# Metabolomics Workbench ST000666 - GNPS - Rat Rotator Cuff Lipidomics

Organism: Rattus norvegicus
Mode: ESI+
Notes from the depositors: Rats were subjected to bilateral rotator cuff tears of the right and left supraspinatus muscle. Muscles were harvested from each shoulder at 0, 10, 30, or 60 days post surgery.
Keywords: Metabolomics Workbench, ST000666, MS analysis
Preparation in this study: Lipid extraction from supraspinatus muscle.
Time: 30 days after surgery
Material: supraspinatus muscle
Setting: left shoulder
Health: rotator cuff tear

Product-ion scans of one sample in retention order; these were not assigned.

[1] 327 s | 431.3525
116.9680  31
137.0960  61
149.0969  99
159.1161  29
163.1115  167
164.1151  42
165.0909  767
166.0939  234
167.0699  61
167.0972  85
173.0957  30
173.1336  32
175.1124  62
176.0823  36
177.0909  170
177.1265  35
178.0943  29
179.1037  36
187.1106  50
189.1261  37
191.1065  157
195.0362  320
201.1270  50
203.1066  37
204.1160  29
205.1224  126
206.1251  40
207.1290  31
219.1382  57
233.1552  44
237.0828  493
401.3446  54
403.3549  31
411.3599  31
413.3703  47
429.3752  999

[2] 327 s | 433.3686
164.1135  21
165.0913  79
166.0948  66
167.0964  25
195.0366  122
205.1227  23
221.1421  20
237.0827  163
239.0005  27
307.3037  26
429.3763  132
431.3801  999
433.3685  116

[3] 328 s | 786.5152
184.0732  57
401.2748  15
469.3652  19
575.5044  195
601.5212  246
623.5058  25
645.4903  690
689.5614  167
742.5406  239
764.5262  192
786.5145  999

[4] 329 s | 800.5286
184.0727  120
310.2753  112
385.2749  615
408.2509  32
601.5243  73
607.5044  34
617.4571  53
645.4911  220
651.5341  20
689.5653  30
741.4453  76
742.5455  96
764.5303  29
786.5143  211
786.5947  37
792.1953  30
792.5234  999

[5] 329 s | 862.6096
184.0731  165
544.3406  29
616.1765  153
625.5229  77
804.5569  999
810.2085  115
810.5410  48
810.5927  30
814.5061  78
814.5982  78
862.6053  204

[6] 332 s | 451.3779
57.0724  243
59.0636  385
71.0881  278
145.0986  44
147.0780  44
151.0735  552
163.0734  140
165.0909  587
177.0891  681
181.0827  148
205.1295  262
209.1145  106
214.9570  54
247.1704  575
279.1926  306
293.2090  563
307.2262  64
321.2373  295
391.3112  217
409.3338  803
451.3803  999

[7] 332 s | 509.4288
59.0633  192
151.0762  231
165.0882  526
177.0922  532
179.1121  94
184.0713  32
193.1260  65
195.0353  127
219.1434  70
233.1511  108
265.1785  148
272.9664  39
317.2522  84
321.2538  169
330.9800  171
335.2603  258
373.3109  182
390.9630  93
391.3174  186
408.9858  238
409.3295  714
448.9932  498
451.2339  100
451.2708  474
451.3787  999

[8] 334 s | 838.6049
184.0731  181
637.5211  206
653.5497  33
754.5428  150
780.5584  999
822.5399  212
838.6087  259

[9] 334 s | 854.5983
184.0731  237
577.5211  133
637.5210  55
653.5438  32
753.5251  24
754.5472  26
780.5588  999
822.5497  83
838.5109  28
838.6042  245

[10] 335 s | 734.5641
184.0736  825
185.0761  21
186.0771  20
616.1791  77
730.5411  999
734.5576  309

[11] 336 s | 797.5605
184.0732  24
339.2906  24
340.2919  21
459.2486  22
591.5244  20
593.4550  172
717.4474  150
730.5480  47
734.5618  43
776.5226  999

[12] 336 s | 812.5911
184.0732  219
593.4536  25
618.1800  48
627.5342  174
671.5037  26
717.4464  28
754.5399  999
776.5251  165
797.5435  117

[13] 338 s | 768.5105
184.0732  999
337.2739  38
569.4575  40
621.4878  484
622.4930  683
627.5308  51
693.4487  40
709.4269  38
742.5353  55
752.5232  273
762.5068  389
763.5143  625
766.1257  39

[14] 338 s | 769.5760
184.0730  999
185.0756  73
512.2779  25
583.5115  31
621.4966  101
622.4916  137
709.4225  38
710.4265  35
752.5270  110
762.5131  106
763.5165  159
766.1240  37
767.1168  24

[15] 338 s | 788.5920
184.0729  226
647.5034  90
730.5398  999
768.5585  233
769.5583  376
788.5941  254

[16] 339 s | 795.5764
184.0722  218
339.2879  33
385.2746  46
387.2906  33
388.2900  27
647.4971  39
730.5337  335
769.5588  67
788.5153  32
788.5968  43
792.5533  999

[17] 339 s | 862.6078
184.0730  306
804.5554  999
862.6090  108

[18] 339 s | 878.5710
184.0730  160
677.5581  22
804.5578  999
862.6091  110
878.5665  699

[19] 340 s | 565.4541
195.0353  244
268.9495  28
310.9971  42
329.0081  116
353.0441  31
371.0545  999
429.3748  21
489.3963  50
565.4601  51

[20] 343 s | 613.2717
165.0905  50
173.1340  31
177.0913  178
177.1181  31
179.1026  20
191.1425  40
205.1253  21
233.1552  27
239.2368  90
275.2023  39
303.2326  50
317.2461  33
317.2822  48
327.2851  56
331.2622  23
340.0019  28
345.3036  35
359.2856  45
373.3138  108
383.3656  56
401.3776  77
411.3682  57
429.3751  962
449.0029  30
476.3274  57
489.2274  33
489.3936  999
526.3364  36
613.2724  945

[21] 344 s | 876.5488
184.0731  167
577.5181  24
693.4877  33
817.4824  28
818.5737  23
854.5731  999
876.5562  193

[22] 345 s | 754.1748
184.0733  350
651.5395  192
718.5419  999

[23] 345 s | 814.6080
184.0740  133
756.5573  999
778.5396  95
814.6095  185

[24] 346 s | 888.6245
184.0738  100
628.5405  61
651.5370  163
830.5729  999
888.6268  151

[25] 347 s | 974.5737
184.0737  241
628.5402  57
780.5568  999
830.5740  883
888.6246  63
974.5870  288

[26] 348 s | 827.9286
184.0732  334
792.5572  999
809.5939  22

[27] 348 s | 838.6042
184.0730  108
651.5362  138
652.5403  236
653.5423  999
780.5560  793
792.5591  23

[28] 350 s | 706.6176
184.0728  631
185.0760  271
186.0771  220
187.0802  32
341.3062  252
395.3167  25
627.5369  999
688.5731  25

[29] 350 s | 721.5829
184.0729  348
185.0758  122
186.0774  112
627.5339  140
705.5787  49
706.5856  999
721.5823  119

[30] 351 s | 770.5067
184.0725  477
185.0753  120
186.0765  41
383.2607  24
385.2742  55
386.2463  39
577.5204  999
578.5256  44
625.5226  41
629.4905  22
703.5748  147
744.5558  47
749.5353  72
750.5641  78
761.5925  62
766.5527  179
768.1170  25

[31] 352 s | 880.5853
184.0728  43
341.3053  120
603.5362  593
627.5369  999
671.5078  113
806.5750  82
812.5477  596
863.5698  88
880.5863  273

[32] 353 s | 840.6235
184.0733  148
782.5718  999
840.6254  132

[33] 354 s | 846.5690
184.0734  143
647.5041  83
655.5571  20
782.5724  999
788.5244  83
840.6249  121
846.5797  127

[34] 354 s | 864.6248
184.0730  148
604.5377  38
647.5062  32
782.5714  100
788.5251  29
806.5721  999
846.5753  37
864.6221  176

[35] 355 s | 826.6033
184.0736  285
341.3061  28
455.1868  20
473.1965  34
627.5361  244
641.5527  25
651.5422  23
739.4630  35
768.5554  999
783.4255  32
808.5828  37
826.5933  974

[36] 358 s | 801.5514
184.0731  43
502.3289  121
599.5075  37
647.5037  999
761.4523  22

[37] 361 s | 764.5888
184.0738  56
337.2752  158
623.5037  999
706.5400  137
744.5576  31

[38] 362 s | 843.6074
184.0736  493
545.3456  21
784.5798  42
785.5782  183
794.5724  999

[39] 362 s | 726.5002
203.1775  20
299.2576  23
337.2733  83
585.4904  192
623.5021  999

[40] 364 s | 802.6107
184.0736  218
185.0766  29
603.5375  25
744.5549  84
795.5750  999
